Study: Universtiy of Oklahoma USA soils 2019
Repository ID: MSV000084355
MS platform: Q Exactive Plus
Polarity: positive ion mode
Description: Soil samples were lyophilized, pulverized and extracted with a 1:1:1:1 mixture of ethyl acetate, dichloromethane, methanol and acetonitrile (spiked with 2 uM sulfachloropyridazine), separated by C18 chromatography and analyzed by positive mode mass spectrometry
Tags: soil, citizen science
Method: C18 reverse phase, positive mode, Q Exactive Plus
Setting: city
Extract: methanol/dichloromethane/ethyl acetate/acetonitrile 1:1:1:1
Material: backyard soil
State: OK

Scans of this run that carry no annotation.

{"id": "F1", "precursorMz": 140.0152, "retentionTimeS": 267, "mz_array": [56.9655, 57.9354, 74.0969, 80.9456, 97.9917, 114.0890, 116.9656, 116.9721], "intensity_array": [31, 2, 100, 3, 2, 7, 6, 9]}

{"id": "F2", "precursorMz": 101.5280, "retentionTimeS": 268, "mz_array": [56.9655, 70.0131, 79.0183, 88.0235], "intensity_array": [100, 19, 53, 16]}

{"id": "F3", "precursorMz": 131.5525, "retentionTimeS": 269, "mz_array": [60.9871, 69.0705, 78.9975, 80.9930, 86.0968, 97.0079, 99.0036, 104.0088, 122.0193], "intensity_array": [3, 3, 6, 5, 62, 13, 53, 5, 100]}

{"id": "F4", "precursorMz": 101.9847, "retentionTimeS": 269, "mz_array": [56.9655, 70.0131, 79.0184, 88.0235], "intensity_array": [100, 15, 45, 24]}

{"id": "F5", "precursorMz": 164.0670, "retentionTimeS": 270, "mz_array": [82.0141, 100.0246, 105.0334, 106.0372, 117.9663, 118.0350, 118.0653, 120.1022, 123.0404, 139.9813, 140.0299, 140.9822, 141.0247, 141.0508, 164.0689], "intensity_array": [16, 100, 2, 3, 2, 21, 2, 3, 19, 3, 7, 9, 34, 6, 2]}

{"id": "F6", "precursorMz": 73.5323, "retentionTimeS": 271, "mz_array": [55.8702, 56.0502, 56.2758, 56.9950, 57.0342, 71.2081, 71.2116], "intensity_array": [6, 100, 6, 7, 36, 8, 11]}

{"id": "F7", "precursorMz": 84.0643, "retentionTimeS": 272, "mz_array": [56.0502, 69.0579, 70.9652, 70.9686], "intensity_array": [100, 2, 2, 6]}

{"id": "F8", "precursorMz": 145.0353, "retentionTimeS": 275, "mz_array": [60.9871, 62.9298, 78.9975, 84.9600, 97.0079, 104.0087, 121.9662, 122.0193, 145.0351], "intensity_array": [5, 2, 7, 3, 10, 4, 5, 100, 10]}

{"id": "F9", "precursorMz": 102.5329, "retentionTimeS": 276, "mz_array": [56.9655, 70.0131, 79.0184, 88.0235], "intensity_array": [100, 12, 43, 22]}

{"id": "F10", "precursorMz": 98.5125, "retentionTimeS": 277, "mz_array": [56.9655, 70.0657], "intensity_array": [100, 2]}

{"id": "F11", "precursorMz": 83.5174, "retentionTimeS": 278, "mz_array": [54.6262, 56.0501, 56.6842, 65.1670, 71.1508, 73.9241], "intensity_array": [19, 100, 19, 24, 83, 20]}

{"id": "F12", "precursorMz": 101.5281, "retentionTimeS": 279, "mz_array": [56.9655, 70.0131, 79.0183, 88.0235], "intensity_array": [100, 17, 53, 16]}

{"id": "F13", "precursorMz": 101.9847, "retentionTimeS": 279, "mz_array": [56.9655, 70.0131, 79.0184, 88.0235], "intensity_array": [100, 11, 48, 24]}

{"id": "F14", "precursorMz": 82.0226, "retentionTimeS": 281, "mz_array": [56.9655, 75.9795, 79.0184], "intensity_array": [100, 2, 4]}

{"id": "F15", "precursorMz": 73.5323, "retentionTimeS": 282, "mz_array": [56.0502, 57.0342, 59.9668, 62.7639, 65.8258, 71.0678, 71.0711, 71.4009], "intensity_array": [100, 46, 5, 5, 5, 7, 9, 5]}

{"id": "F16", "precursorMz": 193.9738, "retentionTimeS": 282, "mz_array": [58.0658, 107.0493, 135.0439, 152.9471, 170.9581], "intensity_array": [27, 19, 100, 2, 2]}

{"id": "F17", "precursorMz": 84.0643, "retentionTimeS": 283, "mz_array": [56.0502, 67.0550], "intensity_array": [100, 3]}

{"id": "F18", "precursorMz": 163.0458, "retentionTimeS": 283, "mz_array": [56.9654, 76.9284, 80.9455, 84.9601, 105.0336, 116.9662, 122.0192, 138.0338, 139.9820, 140.0297, 163.0457], "intensity_array": [5, 2, 9, 5, 7, 12, 5, 7, 26, 100, 54]}

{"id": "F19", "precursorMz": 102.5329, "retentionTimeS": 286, "mz_array": [56.9655, 70.0131, 79.0184, 88.0235], "intensity_array": [100, 10, 46, 22]}

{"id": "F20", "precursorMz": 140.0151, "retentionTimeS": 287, "mz_array": [56.9655, 57.9355, 74.0969, 94.0659, 98.9619, 114.0890, 116.9650, 116.9728], "intensity_array": [30, 3, 100, 2, 2, 9, 3, 14]}

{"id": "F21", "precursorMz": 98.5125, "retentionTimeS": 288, "mz_array": [56.9655, 70.0657], "intensity_array": [100, 3]}

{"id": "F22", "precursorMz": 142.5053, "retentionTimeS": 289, "mz_array": [55.0550, 60.9582, 60.9872, 70.0655, 72.9378, 78.9977, 97.0078, 102.0134, 105.1381, 120.0236, 138.0340], "intensity_array": [3, 21, 4, 3, 5, 14, 33, 15, 3, 100, 5]}

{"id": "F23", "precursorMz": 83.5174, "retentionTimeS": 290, "mz_array": [56.0502, 59.5539, 60.7003, 64.5702, 78.7715], "intensity_array": [100, 16, 12, 14, 12]}

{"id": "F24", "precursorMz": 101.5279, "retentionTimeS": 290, "mz_array": [56.9655, 70.0131, 79.0183, 88.0235], "intensity_array": [100, 19, 54, 16]}

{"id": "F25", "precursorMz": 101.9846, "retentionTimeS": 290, "mz_array": [56.9655, 70.0131, 79.0184, 88.0236], "intensity_array": [100, 10, 54, 25]}

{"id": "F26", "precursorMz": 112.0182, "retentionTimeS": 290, "mz_array": [56.9655, 61.0403, 68.0081, 77.0133, 86.0183, 89.0024, 98.0075], "intensity_array": [53, 30, 47, 100, 30, 90, 55]}

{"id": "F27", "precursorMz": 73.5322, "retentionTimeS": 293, "mz_array": [55.0550, 56.0502, 57.0342, 57.0705, 66.9484, 69.1968, 70.1003], "intensity_array": [7, 100, 25, 7, 5, 5, 5]}

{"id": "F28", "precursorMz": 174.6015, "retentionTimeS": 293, "mz_array": [55.0549, 56.9656, 58.9611, 72.9377, 84.9601, 86.0969, 92.9500, 99.0037, 99.9873, 102.9707, 105.0704, 110.9606, 113.9637, 117.9977, 122.0191, 123.0226, 125.9863, 130.9970, 131.9741, 132.0038, 133.0072, 133.1017, 133.9760, 137.0818, 139.0831, 141.9586, 143.9968, 148.0882, 150.0134, 151.0175, 152.0876, 154.0881, 154.9897, 157.0939, 159.9694, 163.0933], "intensity_array": [2, 9, 24, 6, 100, 2, 35, 10, 17, 15, 2, 7, 27, 9, 23, 11, 10, 10, 7, 3, 3, 3, 2, 4, 4, 13, 9, 13, 11, 16, 2, 3, 2, 3, 10, 9]}

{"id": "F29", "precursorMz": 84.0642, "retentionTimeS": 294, "mz_array": [56.0502, 67.0548], "intensity_array": [100, 3]}

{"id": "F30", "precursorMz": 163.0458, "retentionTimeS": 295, "mz_array": [76.9284, 80.9456, 84.9602, 98.9560, 105.0337, 116.9662, 122.0191, 138.0341, 139.9820, 140.0297, 163.0457], "intensity_array": [2, 9, 5, 3, 7, 12, 6, 7, 26, 100, 61]}

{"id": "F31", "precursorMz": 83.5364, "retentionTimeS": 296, "mz_array": [56.0502, 72.9297, 74.9386], "intensity_array": [100, 20, 19]}

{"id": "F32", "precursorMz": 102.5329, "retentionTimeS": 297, "mz_array": [56.9655, 70.0131, 79.0183, 88.0235], "intensity_array": [100, 16, 35, 19]}

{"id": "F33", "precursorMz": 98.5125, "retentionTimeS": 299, "mz_array": [56.9655, 70.0657], "intensity_array": [100, 2]}

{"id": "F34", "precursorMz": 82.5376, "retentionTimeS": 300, "mz_array": [55.0550, 56.9656, 67.9422, 69.9683, 75.0700], "intensity_array": [53, 23, 10, 100, 11]}

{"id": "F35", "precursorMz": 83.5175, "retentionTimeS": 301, "mz_array": [56.0502, 65.9099, 73.8872], "intensity_array": [100, 37, 39]}

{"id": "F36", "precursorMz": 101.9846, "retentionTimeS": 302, "mz_array": [56.9655, 70.0130, 79.0183, 88.0235], "intensity_array": [100, 15, 53, 26]}

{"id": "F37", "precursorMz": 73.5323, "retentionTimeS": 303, "mz_array": [55.0550, 56.0502, 57.0342, 61.0802], "intensity_array": [18, 100, 40, 6]}

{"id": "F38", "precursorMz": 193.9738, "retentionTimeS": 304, "mz_array": [56.9655, 58.0658, 107.0493, 135.0440, 152.9471, 170.9571, 176.0703], "intensity_array": [2, 27, 17, 100, 2, 2, 2]}

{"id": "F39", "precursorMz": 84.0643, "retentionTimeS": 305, "mz_array": [56.0501, 72.9041], "intensity_array": [100, 2]}

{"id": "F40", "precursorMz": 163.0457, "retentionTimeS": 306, "mz_array": [56.9654, 57.0705, 76.9286, 80.9455, 84.9602, 105.0336, 116.9662, 122.0191, 129.0622, 138.0341, 139.9820, 140.0297, 163.0457], "intensity_array": [3, 4, 2, 8, 6, 4, 10, 7, 3, 8, 22, 100, 58]}
